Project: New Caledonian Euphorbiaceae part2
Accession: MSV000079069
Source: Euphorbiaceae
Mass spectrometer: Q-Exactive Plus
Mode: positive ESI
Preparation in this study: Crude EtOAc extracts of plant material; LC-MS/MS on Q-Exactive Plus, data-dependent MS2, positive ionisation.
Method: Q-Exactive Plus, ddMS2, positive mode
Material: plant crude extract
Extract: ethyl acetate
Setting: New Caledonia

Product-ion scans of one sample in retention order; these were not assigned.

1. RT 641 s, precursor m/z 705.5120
STRONG [> 40 %]: 705.5066. WEAK [≤ 10 %]: 69.0706 93.0701 170.1254 172.0566 296.6911 434.3994 495.2625.

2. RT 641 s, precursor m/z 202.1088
STRONG [> 40 %]: 161.0822. MEDIUM [10–40 %]: 120.0558 202.1086. WEAK [≤ 10 %]: 68.0501 79.0296 93.0452 95.0606 102.0916 114.9562 119.0604 121.0641 134.0713 162.0891 175.0978 179.0925.

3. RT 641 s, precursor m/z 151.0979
STRONG [> 40 %]: 110.0716 111.0794 151.0977. MEDIUM [10–40 %]: 109.0765 124.0871 134.0713. WEAK [≤ 10 %]: 56.0502 67.0297 68.0332 68.0501 69.0453 82.0656 83.0608 84.0561 85.0762 93.0452 95.0608 97.0764 107.0606 122.0715 123.0919 135.0917.

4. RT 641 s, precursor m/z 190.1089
STRONG [> 40 %]: 107.0607 148.0868 149.0819 190.1077. MEDIUM [10–40 %]: 66.0344 67.0297 80.0500 108.0562 110.0717 111.0794 122.0714 150.0900 163.0976 173.0816. WEAK [≤ 10 %]: 81.0452 95.0607 109.0764 124.0870 134.0713 136.0870 147.0663 167.0062.

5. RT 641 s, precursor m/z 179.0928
STRONG [> 40 %]: 56.0138 137.0820. MEDIUM [10–40 %]: 95.0607 97.0399 110.0714 136.0867 138.1018 179.0925. WEAK [≤ 10 %]: 68.0501 96.0560 97.0763 105.0702 111.0792 111.0920 112.0871 120.0558 121.0761 122.0712 137.1060 155.9748 161.0817 162.1023.

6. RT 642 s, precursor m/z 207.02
STRONG [> 40 %]: 115.9643. MEDIUM [10–40 %]: 133.9747 137.0822. WEAK [≤ 10 %]: 63.9294 95.0611 116.9719 124.0874 148.0869 156.9909 161.0823 165.0771 165.1135 179.0928 184.0015 189.1135.

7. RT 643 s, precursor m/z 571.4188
STRONG [> 40 %]: 571.4175. MEDIUM [10–40 %]: 64.0639. WEAK [≤ 10 %]: 71.0861 89.0601 287.1469.

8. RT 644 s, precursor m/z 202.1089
STRONG [> 40 %]: 161.0821. MEDIUM [10–40 %]: 120.0557 202.1085. WEAK [≤ 10 %]: 63.9612 68.0502 79.0295 93.0450 95.0607 102.0917 114.9567 119.0606 121.0639 134.0715 162.0881 175.0981 179.0928.

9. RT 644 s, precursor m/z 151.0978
STRONG [> 40 %]: 110.0716 111.0794 151.0977. MEDIUM [10–40 %]: 68.0501 109.0765 124.0870 134.0712. WEAK [≤ 10 %]: 58.0658 67.0297 68.0331 69.0453 81.0452 82.0656 83.0608 84.0561 85.0765 93.0451 95.0607 97.0764 107.0607 122.0713 135.0918.

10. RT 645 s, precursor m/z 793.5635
STRONG [> 40 %]: 77.0065 97.8922 109.1012 110.0720 112.9318 238.0469 509.3799.

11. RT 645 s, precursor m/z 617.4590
STRONG [> 40 %]: 617.4592. WEAK [≤ 10 %]: 65.8818 67.0549 71.0859 90.0413 93.0703 95.0858 109.1019 123.1172 135.1162 212.0893 233.8819 330.0555 332.0839 366.1311.

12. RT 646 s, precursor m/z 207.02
STRONG [> 40 %]: 115.9643. MEDIUM [10–40 %]: 133.9747 137.0821. WEAK [≤ 10 %]: 63.9304 63.9342 95.0607 97.0762 112.0870 116.9722 124.0869 138.1024 142.9751 148.0869 156.9901 161.0820 164.0927 164.1187 165.1130 179.0926 184.0010 189.1133.

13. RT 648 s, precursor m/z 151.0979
STRONG [> 40 %]: 110.0716 111.0794 151.0977. MEDIUM [10–40 %]: 67.0297 68.0501 69.0453 109.0765 124.0871 134.0713. WEAK [≤ 10 %]: 56.0502 58.0659 68.0331 82.0657 83.0608 84.0561 93.0450 95.0607 97.0764 107.0608 122.0715 123.0915 135.0919.

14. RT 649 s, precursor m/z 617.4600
STRONG [> 40 %]: 617.4593. WEAK [≤ 10 %]: 65.8810 73.0020 93.0705 109.1012 152.0091 197.9314 280.1285 371.0253 428.3429 536.2580.

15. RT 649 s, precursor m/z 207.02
STRONG [> 40 %]: 115.9644. MEDIUM [10–40 %]: 133.9748 137.0823. WEAK [≤ 10 %]: 95.0607 116.9721 148.0870 156.9907 165.1139 179.0932 184.0020.

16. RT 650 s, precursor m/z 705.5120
STRONG [> 40 %]: 705.5099. WEAK [≤ 10 %]: 55.0551 65.8816 81.0702 93.9999 96.0721 112.1435 148.1493 165.0449 227.1997 228.2033 327.0272 349.9974 439.1987 577.3805 584.9464.

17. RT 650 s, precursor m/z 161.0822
STRONG [> 40 %]: 120.0559 121.0638 161.0823. MEDIUM [10–40 %]: 68.0501 79.0296 93.0452 134.0715. WEAK [≤ 10 %]: 54.0346 66.0344 67.0297 80.0374 81.0454 95.0608 96.0448 105.0702 107.0607 119.0606 119.0856 133.0637 135.0667 138.0663 144.0562.

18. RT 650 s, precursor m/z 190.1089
STRONG [> 40 %]: 107.0607 148.0868 149.0820 190.1082. MEDIUM [10–40 %]: 63.9779 63.9817 66.0344 67.0297 80.0501 81.0452 95.0610 108.0561 109.0765 111.0795 122.0716 147.0666 150.0906 163.0977 173.0822. WEAK [≤ 10 %]: 68.0502 110.0716 120.0560.

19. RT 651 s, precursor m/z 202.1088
STRONG [> 40 %]: 161.0821. MEDIUM [10–40 %]: 120.0558 202.1086. WEAK [≤ 10 %]: 68.0501 79.0296 93.0451 95.0609 102.0916 114.9565 119.0608 121.0638 134.0713 162.0889 175.0977 179.0927.

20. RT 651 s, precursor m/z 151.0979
STRONG [> 40 %]: 110.0716 111.0794 151.0977. MEDIUM [10–40 %]: 67.0297 69.0453 109.0765 124.0871 134.0712. WEAK [≤ 10 %]: 56.0501 59.0610 68.0331 68.0501 82.0656 83.0608 84.0561 93.0451 95.0607 97.0764 107.0607 122.0715 123.0918 135.0918.

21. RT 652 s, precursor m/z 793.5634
STRONG [> 40 %]: 65.8837 81.0704 85.0770 95.0855 109.1015 121.1010 317.7629 509.3788 607.4797.

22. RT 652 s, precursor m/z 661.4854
STRONG [> 40 %]: 661.4852. WEAK [≤ 10 %]: 65.8813 76.8853 84.0440 124.0609 162.1584 324.1365 390.2678 612.7551.

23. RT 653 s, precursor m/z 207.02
STRONG [> 40 %]: 115.9643. MEDIUM [10–40 %]: 133.9746 137.0822. WEAK [≤ 10 %]: 95.0607 112.0872 116.9720 148.0871 156.9906 161.0824 165.1142 179.0918 184.0015 189.1129.

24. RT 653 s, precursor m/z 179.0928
STRONG [> 40 %]: 56.0138 137.0821. MEDIUM [10–40 %]: 95.0608 97.0400 110.0715 136.0870 138.1024 179.0929. WEAK [≤ 10 %]: 68.0501 96.0561 96.9379 97.0763 109.0763 111.0921 112.0871 120.0556 121.0762 137.1053 138.0862 155.9748 161.0815 162.1028.

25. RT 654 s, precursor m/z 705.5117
STRONG [> 40 %]: 705.5095. WEAK [≤ 10 %]: 55.9104 57.0705 65.8809 65.8840 71.0862 81.0705 105.0697 109.1014 119.0862 151.8132 159.1163 283.1057 517.2830.

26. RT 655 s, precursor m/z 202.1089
STRONG [> 40 %]: 161.0822. MEDIUM [10–40 %]: 120.0558 202.1087. WEAK [≤ 10 %]: 68.0500 79.0296 93.0452 102.0919 114.9567 119.0606 121.0644 134.0713 162.0882 175.0983 179.0927.

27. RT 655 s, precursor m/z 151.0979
STRONG [> 40 %]: 110.0716 111.0794 151.0977. MEDIUM [10–40 %]: 67.0297 68.0501 69.0454 109.0766 124.0871 134.0714. WEAK [≤ 10 %]: 56.0502 58.0659 68.0332 82.0656 83.0609 84.0561 93.0453 95.0607 97.0764 107.0609 122.0716 123.0916 135.0918.

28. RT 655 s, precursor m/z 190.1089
STRONG [> 40 %]: 107.0607 148.0869 149.0819 190.1081. MEDIUM [10–40 %]: 66.0344 67.0297 80.0500 108.0560 110.0715 122.0716 124.0871 147.0665 150.0901 163.0977 173.0822. WEAK [≤ 10 %]: 81.0452 95.0609 111.0793 119.0857 121.0762 132.0556 136.0870.

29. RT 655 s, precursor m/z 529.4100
STRONG [> 40 %]: 529.4073. WEAK [≤ 10 %]: 65.8822 65.8855 89.0601 89.9888 273.0325 273.1485 317.7415.

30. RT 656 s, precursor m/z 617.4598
STRONG [> 40 %]: 617.4587. WEAK [≤ 10 %]: 65.8817 81.0701 104.1278 107.0863 147.1167 335.2214 365.1695 472.4250 476.7609 578.2695 604.4059.
